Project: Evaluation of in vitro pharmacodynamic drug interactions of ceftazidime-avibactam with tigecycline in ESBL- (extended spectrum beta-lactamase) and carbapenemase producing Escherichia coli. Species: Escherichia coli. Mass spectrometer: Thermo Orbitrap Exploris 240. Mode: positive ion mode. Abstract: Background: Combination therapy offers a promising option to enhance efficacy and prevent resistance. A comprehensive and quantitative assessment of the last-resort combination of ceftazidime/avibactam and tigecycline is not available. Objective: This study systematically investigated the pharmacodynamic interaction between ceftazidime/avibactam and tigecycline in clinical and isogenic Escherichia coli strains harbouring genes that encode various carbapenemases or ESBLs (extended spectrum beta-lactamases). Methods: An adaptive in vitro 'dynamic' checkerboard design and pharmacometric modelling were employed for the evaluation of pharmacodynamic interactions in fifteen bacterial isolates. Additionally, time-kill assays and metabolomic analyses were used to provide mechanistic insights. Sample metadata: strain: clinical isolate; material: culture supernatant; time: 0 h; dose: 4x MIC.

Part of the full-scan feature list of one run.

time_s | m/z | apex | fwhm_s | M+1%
259 | 229.142 | 2.6e6 | 12 | -
259 | 229.109 | 2.4e6 | 18 | -
259 | 229.169 | 1.9e6 | 17 | -
259 | 607.380 | 1.2e6 | 10 | 39
259 | 527.307 | 8.9e5 | 12 | -
259 | 346.233 | 8.5e5 | 13 | -
259 | 562.326 | 6.9e5 | 14 | -
259 | 574.380 | 5.3e5 | 10 | -
259 | 71.067 | 5.2e5 | 17 | -
260 | 457.301 | 2.1e6 | 17 | 24
260 | 229.200 | 1.7e6 | 4 | -
260 | 701.443 | 7.2e5 | 22 | -
261 | 742.469 | 1.5e6 | 13 | 39
261 | 334.179 | 1.4e6 | 11 | 26
261 | 214.118 | 1.4e6 | 10 | -
261 | 229.248 | 9.7e5 | 14 | -
261 | 229.176 | 9.3e5 | 6 | -
261 | 536.305 | 8.6e5 | 12 | 28
261 | 229.063 | 8.1e5 | 7 | -
261 | 558.313 | 5.8e5 | 15 | -
262 | 698.443 | 2.3e6 | 16 | 35
262 | 620.364 | 6.6e5 | 10 | -
262 | 417.216 | 2.2e6 | 15 | -
262 | 229.200 | 1.8e6 | 13 | -
262 | 181.097 | 1.1e6 | 12 | -
262 | 480.300 | 5.9e5 | 19 | -
263 | 474.300 | 1.1e6 | 16 | -
263 | 492.278 | 8.3e5 | 17 | -
264 | 225.160 | 4.9e6 | 11 | 15
264 | 242.179 | 1.4e6 | 6 | -
264 | 242.177 | 1.1e6 | 6 | -
264 | 132.098 | 7.8e5 | 6 | -
265 | 423.260 | 2.9e6 | 33 | -
265 | 299.160 | 2.8e6 | 5 | 12
265 | 212.074 | 1.5e6 | 15 | -
265 | 755.501 | 1.2e6 | 8 | 51
265 | 552.279 | 8.9e5 | 21 | -
265 | 714.475 | 8.0e5 | 9 | -
265 | 543.386 | 6.6e5 | 7 | -
265 | 393.221 | 6.4e5 | 16 | -
265 | 611.375 | 6.3e5 | 23 | -
265 | 562.382 | 5.5e5 | 12 | -
266 | 711.475 | 2.2e6 | 9 | 44
266 | 243.183 | 1.6e6 | 9 | -
266 | 633.396 | 6.7e5 | 11 | -
266 | 297.155 | 6.0e5 | 15 | -
267 | 173.128 | 4.9e6 | 14 | -
267 | 559.380 | 1.3e6 | 12 | -
268 | 201.123 | 4.9e6 | 15 | 15
268 | 530.354 | 1.5e6 | 33 | -
268 | 358.208 | 1.4e6 | 10 | -
268 | 508.252 | 9.2e5 | 17 | -
268 | 433.244 | 9.1e5 | 14 | 32
268 | 424.263 | 8.3e5 | 20 | -
268 | 591.352 | 6.1e5 | 11 | -
268 | 334.223 | 5.9e5 | 19 | -
268 | 418.220 | 5.8e5 | 13 | -
269 | 663.427 | 2.3e6 | 10 | 42
269 | 575.402 | 7.4e5 | 10 | -
269 | 685.409 | 6.8e5 | 14 | 59
269 | 414.234 | 6.2e5 | 46 | -
269 | 74.060 | 6.2e5 | 5 | -
270 | 214.086 | 2.0e6 | 9 | -
270 | 221.092 | 1.1e6 | 16 | -
270 | 132.098 | 8.5e5 | 5 | -
270 | 188.070 | 5.8e5 | 7 | -
271 | 473.296 | 3.7e6 | 19 | -
271 | 392.218 | 2.3e6 | 19 | -
271 | 158.096 | 2.0e6 | 8 | 14
271 | 287.171 | 1.8e6 | 23 | -
272 | 626.375 | 3.0e6 | 9 | 32
272 | 302.207 | 1.6e6 | 19 | -
272 | 130.097 | 8.0e5 | 7 | -
272 | 233.149 | 7.6e5 | 14 | -
272 | 732.428 | 6.3e5 | 15 | 47
272 | 277.154 | 5.5e5 | 17 | -
272 | 314.218 | 5.1e5 | 15 | -
273 | 264.136 | 1.0e6 | 7 | -
274 | 103.054 | 1.1e6 | 7 | -
274 | 319.205 | 5.5e5 | 19 | -
274 | 69.070 | 5.1e5 | 11 | -
275 | 546.349 | 1.9e6 | 48 | 38
275 | 589.322 | 1.1e6 | 11 | 42
276 | 263.126 | 1.1e6 | 9 | -
276 | 297.126 | 7.1e5 | 13 | -
276 | 566.271 | 5.0e5 | 6 | -
276 | 523.312 | 2.2e6 | 13 | -
276 | 295.156 | 8.3e5 | 4 | -
276 | 104.053 | 7.7e5 | 14 | -
276 | 333.121 | 7.1e5 | 16 | -
276 | 278.138 | 6.8e5 | 9 | -
276 | 263.122 | 6.3e5 | 10 | -
276 | 558.300 | 5.4e5 | 10 | -
276 | 74.060 | 5.4e5 | 13 | -
276 | 203.139 | 5.0e5 | 14 | -
277 | 263.127 | 2.6e6 | 19 | -
277 | 166.080 | 1.7e6 | 16 | -
277 | 136.076 | 1.5e6 | 13 | -
277 | 564.338 | 1.0e6 | 13 | -
277 | 295.155 | 7.7e5 | 9 | -
